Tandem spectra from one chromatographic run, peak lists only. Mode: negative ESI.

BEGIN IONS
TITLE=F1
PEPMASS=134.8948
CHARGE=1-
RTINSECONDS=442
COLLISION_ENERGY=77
84.0584 1
99.9258 12
134.8948 100
END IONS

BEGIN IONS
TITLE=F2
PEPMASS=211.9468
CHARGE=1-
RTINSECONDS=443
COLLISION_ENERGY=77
56.9215 4
61.9885 100
63.9929 4
211.9477 10
END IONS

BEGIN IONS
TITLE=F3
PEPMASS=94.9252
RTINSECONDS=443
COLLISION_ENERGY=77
76.9702 9
94.9253 100
END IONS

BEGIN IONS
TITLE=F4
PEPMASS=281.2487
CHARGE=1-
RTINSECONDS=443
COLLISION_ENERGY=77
112.2159 5
281.2486 100
END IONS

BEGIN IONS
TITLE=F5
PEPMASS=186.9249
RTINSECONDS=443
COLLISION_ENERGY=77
61.9885 100
67.0363 5
106.0846 6
186.9261 20
END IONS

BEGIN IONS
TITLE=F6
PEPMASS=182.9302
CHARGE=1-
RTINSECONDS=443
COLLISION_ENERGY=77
45.9935 2
61.9885 100
182.9304 29
END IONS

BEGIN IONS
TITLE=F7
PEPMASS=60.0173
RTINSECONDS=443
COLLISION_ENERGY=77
60.0173 100
END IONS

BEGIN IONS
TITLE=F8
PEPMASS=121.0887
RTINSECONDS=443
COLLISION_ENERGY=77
54.1317 3
65.8769 2
81.6536 2
90.1362 2
90.2217 2
93.9633 2
121.0887 100
END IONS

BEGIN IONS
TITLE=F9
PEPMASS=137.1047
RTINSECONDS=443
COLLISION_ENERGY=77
56.0132 4
69.9896 3
80.9659 4
99.9260 12
117.0984 4
133.1712 4
137.1048 100
END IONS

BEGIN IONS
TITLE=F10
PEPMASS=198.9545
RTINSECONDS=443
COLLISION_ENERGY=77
160.0222 11
163.8402 13
180.9441 34
198.9548 100
END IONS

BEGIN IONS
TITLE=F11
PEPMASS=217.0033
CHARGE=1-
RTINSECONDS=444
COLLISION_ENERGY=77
59.0139 100
88.0413 3
132.9831 3
174.9929 35
217.0040 11
END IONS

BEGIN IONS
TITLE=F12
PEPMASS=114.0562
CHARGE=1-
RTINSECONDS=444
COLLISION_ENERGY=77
61.7489 2
114.0563 100
END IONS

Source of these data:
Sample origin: Escherichia coli
MS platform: Thermo Orbitrap Exploris 240
Strain: clinical isolate
Treatment: untreated growth control
Time: 0 h
Material: bacterial cell pellet
Dataset: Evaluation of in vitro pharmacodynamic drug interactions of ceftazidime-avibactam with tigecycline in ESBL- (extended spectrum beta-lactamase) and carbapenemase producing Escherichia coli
